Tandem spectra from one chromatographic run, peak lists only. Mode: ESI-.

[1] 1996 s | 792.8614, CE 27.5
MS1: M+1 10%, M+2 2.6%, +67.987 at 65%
Mz = np.array([91.972,91.978,101.041,112.987,115.942,248.960,256.054,491.956])
y = np.array([57,94,28,100,37,41,33,39])

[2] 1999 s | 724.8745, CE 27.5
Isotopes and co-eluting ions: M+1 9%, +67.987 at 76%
Mz = np.array([91.972,91.978,112.987,125.157,128.156,167.802,246.215,248.962,268.735,477.232])
y = np.array([76,93,41,37,37,37,43,100,38,43])

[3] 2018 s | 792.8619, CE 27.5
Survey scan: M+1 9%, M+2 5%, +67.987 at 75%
Mz = np.array([91.972,91.978,112.987,133.177,140.068,248.961,307.156,355.832,629.515])
y = np.array([60,92,43,32,31,100,34,32,34])

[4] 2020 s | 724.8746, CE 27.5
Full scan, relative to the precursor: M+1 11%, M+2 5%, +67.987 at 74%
Mz = np.array([63.920,91.976,95.051,112.987,248.961,460.803])
y = np.array([23,100,26,40,44,27])

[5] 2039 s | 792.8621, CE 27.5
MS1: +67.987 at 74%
Mz = np.array([90.013,91.977,112.988,248.962,452.756])
y = np.array([26,100,69,72,31])

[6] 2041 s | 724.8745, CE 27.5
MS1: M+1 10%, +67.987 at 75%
Mz = np.array([91.083,91.972,91.978,112.987,196.124,260.969,277.939])
y = np.array([39,59,100,71,39,40,43])

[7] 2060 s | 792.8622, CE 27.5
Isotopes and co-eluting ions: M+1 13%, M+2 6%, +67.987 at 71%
Mz = np.array([70.878,80.957,91.975,93.924,95.038,101.992,112.987,137.130,146.865,248.962,431.964])
y = np.array([25,25,100,24,26,27,47,26,25,57,25])

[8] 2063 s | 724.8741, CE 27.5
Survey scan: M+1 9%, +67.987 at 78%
Mz = np.array([91.977,112.987,196.036,248.959,257.231,381.394,440.035,557.251])
y = np.array([100,47,38,60,44,42,44,47])

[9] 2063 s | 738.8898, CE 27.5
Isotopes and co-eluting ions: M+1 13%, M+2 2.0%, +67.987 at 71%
Mz = np.array([72.067,91.974,103.074,112.987,305.274,501.079,539.149])
y = np.array([26,100,25,58,31,32,31])

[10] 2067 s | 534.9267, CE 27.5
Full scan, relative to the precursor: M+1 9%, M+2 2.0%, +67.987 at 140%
Mz = np.array([64.009,91.973,91.978,99.905,112.987,180.052,345.264,446.239,509.373])
y = np.array([39,100,97,52,70,48,48,59,54])

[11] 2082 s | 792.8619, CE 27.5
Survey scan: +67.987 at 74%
Mz = np.array([58.066,80.916,82.098,85.091,91.972,91.978,112.987,187.214,248.962,304.123])
y = np.array([43,39,39,33,50,100,64,44,77,42])

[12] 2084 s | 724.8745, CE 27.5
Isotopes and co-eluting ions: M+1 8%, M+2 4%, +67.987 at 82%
Mz = np.array([51.931,54.028,91.973,112.987,191.994,201.813,338.230,463.743,520.279])
y = np.array([20,23,100,61,29,31,28,30,38])

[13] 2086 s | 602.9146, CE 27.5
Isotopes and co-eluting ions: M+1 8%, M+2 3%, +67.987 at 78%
Mz = np.array([91.975,112.987,115.935,148.132,162.085,210.025,334.383])
y = np.array([100,48,26,28,25,30,29])

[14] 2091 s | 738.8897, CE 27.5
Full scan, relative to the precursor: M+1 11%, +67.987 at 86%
Mz = np.array([91.974,91.980,112.987,147.069,248.962,273.954,353.182,380.124])
y = np.array([100,27,25,30,37,33,27,29])

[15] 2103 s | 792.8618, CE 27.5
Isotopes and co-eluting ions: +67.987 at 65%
Mz = np.array([86.924,91.977,112.988,248.962,362.160,516.104,558.267])
y = np.array([39,98,100,67,38,35,39])

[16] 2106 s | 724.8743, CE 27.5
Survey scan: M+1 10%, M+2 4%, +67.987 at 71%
Mz = np.array([91.975,112.987,345.996,406.684])
y = np.array([100,44,23,24])

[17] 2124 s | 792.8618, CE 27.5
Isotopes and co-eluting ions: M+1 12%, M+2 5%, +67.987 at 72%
Mz = np.array([91.974,112.988,172.875,180.976,248.960,258.918,269.180,298.869,375.777,456.828,601.216])
y = np.array([100,37,26,53,61,27,30,26,33,28,28])

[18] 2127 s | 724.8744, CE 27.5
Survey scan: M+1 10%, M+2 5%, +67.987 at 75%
Mz = np.array([75.101,91.974,101.976,105.998,112.987,155.157,248.961,321.930,388.008,455.282,522.002])
y = np.array([26,100,27,30,47,29,40,32,32,36,32])

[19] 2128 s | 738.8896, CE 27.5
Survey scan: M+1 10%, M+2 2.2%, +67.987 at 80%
Mz = np.array([54.062,91.976,104.035,112.987,130.886,173.009,553.666])
y = np.array([17,100,22,41,24,24,26])

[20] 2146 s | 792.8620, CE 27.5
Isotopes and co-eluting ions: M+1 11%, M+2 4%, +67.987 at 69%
Mz = np.array([91.976,112.987,186.215,204.091,248.962,350.111,353.126,474.518,662.228])
y = np.array([100,32,23,19,34,30,25,25,24])

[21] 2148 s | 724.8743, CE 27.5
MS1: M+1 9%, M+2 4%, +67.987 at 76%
Mz = np.array([65.001,91.976,103.031,112.987,248.959,414.926])
y = np.array([19,100,21,65,35,30])

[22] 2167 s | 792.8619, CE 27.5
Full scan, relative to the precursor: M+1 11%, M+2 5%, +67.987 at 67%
Mz = np.array([56.988,91.974,107.077,112.987,125.159,174.793,248.960,254.164,298.247,419.942])
y = np.array([23,100,28,68,24,24,49,25,29,24])

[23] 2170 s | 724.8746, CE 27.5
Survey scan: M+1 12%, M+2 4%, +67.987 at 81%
Mz = np.array([91.976,112.987,248.962,357.155,379.902])
y = np.array([100,26,37,26,25])

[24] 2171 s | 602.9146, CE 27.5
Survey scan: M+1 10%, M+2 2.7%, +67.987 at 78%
Mz = np.array([70.031,91.976,102.133,112.987,139.995,360.333])
y = np.array([25,100,31,66,28,32])

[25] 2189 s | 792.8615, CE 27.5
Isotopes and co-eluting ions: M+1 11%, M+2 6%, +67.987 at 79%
Mz = np.array([87.995,91.977,112.987,180.974,184.015,248.962,422.846,540.620])
y = np.array([24,100,39,26,31,66,26,27])

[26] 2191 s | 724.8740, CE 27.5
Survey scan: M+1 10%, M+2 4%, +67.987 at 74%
Mz = np.array([91.977,112.987,155.007,272.731,335.089,378.433,530.408])
y = np.array([100,61,29,30,29,32,30])

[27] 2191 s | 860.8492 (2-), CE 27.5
Mz = np.array([119.764,135.304,140.599,180.974,186.805,248.961,284.707,316.948,384.936,413.247,740.731,772.609,1338.130])
y = np.array([13,13,12,22,19,100,18,42,41,23,24,23,26])

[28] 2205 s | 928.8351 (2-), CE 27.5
Mz = np.array([145.610,163.247,180.974,248.961,258.917,316.948,384.936,452.925,495.021,520.914,926.993,1402.371])
y = np.array([4,4,21,100,5,97,50,14,7,8,8,9])

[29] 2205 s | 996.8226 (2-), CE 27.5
Mz = np.array([140.325,161.379,180.974,182.165,248.961,278.723,293.612,313.097,316.949,364.682,384.937,435.538,452.924,452.976,520.911,553.087,656.887,693.034,842.211,1175.776])
y = np.array([4,5,12,5,93,7,7,7,100,8,56,7,38,7,19,8,10,8,12,8])

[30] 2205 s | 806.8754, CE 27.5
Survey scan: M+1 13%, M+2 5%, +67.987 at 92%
Mz = np.array([70.092,84.109,91.974,112.987,248.960,768.017])
y = np.array([18,15,100,43,64,20])

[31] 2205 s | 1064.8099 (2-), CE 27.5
Mz = np.array([177.901,180.974,248.961,252.975,316.948,338.912,384.934,452.925,520.912,588.899,792.864,1053.728,2039.081,2110.175])
y = np.array([7,14,86,10,100,11,71,35,30,14,14,12,15,15])

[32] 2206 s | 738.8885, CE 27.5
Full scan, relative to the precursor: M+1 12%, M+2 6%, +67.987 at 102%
Mz = np.array([91.974,91.979,112.987,153.936,180.974,248.961,410.477])
y = np.array([100,59,94,33,39,56,36])

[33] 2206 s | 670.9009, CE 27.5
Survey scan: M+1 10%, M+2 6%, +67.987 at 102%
Mz = np.array([91.972,91.978,112.988,129.024,130.065,358.104,361.224,391.085,448.768,469.475])
y = np.array([77,75,100,33,37,37,44,39,45,38])

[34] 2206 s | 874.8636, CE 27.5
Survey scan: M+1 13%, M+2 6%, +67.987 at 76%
Mz = np.array([66.887,86.050,91.976,112.987,189.123,198.840,237.058,248.960,262.976,450.942])
y = np.array([16,18,100,42,22,19,19,49,19,21])

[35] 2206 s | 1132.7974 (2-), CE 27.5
Mz = np.array([156.907,180.973,185.797,247.225,248.961,295.149,316.949,384.937,392.560,449.159,452.926,520.913,542.976,588.900,792.830,1362.032,1534.660])
y = np.array([9,12,10,15,100,14,96,65,17,13,54,29,15,29,20,23,18])

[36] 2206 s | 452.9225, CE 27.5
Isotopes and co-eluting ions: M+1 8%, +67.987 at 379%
Mz = np.array([71.956,76.961,91.975,112.987,180.974,248.959,268.048,324.045])
y = np.array([9,9,53,100,16,13,10,12])

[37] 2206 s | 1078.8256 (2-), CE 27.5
Mz = np.array([173.682,180.974,248.960,283.588,316.948,320.781,352.035,384.935,398.889,398.950,444.743,496.717,725.370,864.275,1014.913,1333.801])
y = np.array([12,11,100,14,73,15,17,69,18,32,20,18,23,19,26,24])

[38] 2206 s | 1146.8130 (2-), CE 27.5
Mz = np.array([163.055,180.975,204.945,248.961,296.002,316.948,384.934,452.921,520.909])
y = np.array([24,31,27,84,33,98,100,44,53])

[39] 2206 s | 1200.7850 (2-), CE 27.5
Mz = np.array([180.974,208.243,248.939,248.962,307.091,316.946,355.291,372.450,384.939,448.607,452.925,520.913,588.903,657.424,1098.277])
y = np.array([23,15,19,87,17,100,20,19,67,20,52,38,38,23,27])

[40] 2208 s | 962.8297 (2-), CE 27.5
Mz = np.array([134.350,135.764,169.714,411.676])
y = np.array([68,67,72,100])

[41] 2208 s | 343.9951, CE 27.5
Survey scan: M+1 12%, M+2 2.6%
Mz = np.array([50.039,89.116,91.975,170.891,235.083,248.145,256.016,257.157,300.006,343.996])
y = np.array([19,24,49,24,25,28,34,24,100,85])

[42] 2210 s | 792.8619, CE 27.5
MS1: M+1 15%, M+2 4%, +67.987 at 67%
Mz = np.array([83.957,84.936,91.974,112.987,248.960,454.216,598.779])
y = np.array([25,19,100,42,30,29,25])

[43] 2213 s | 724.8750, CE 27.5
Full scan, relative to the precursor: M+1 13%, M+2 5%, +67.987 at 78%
Mz = np.array([91.976,112.987,118.009,264.247,336.656])
y = np.array([100,31,26,26,32])

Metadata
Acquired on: Thermo Q Exactive Orbitrap
Sample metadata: run type: pooled QC; material: Blood (plasma); chromatography: Reversed phase; Thermo Acclaim C30 (150 x 2.1mm,3um)
Study: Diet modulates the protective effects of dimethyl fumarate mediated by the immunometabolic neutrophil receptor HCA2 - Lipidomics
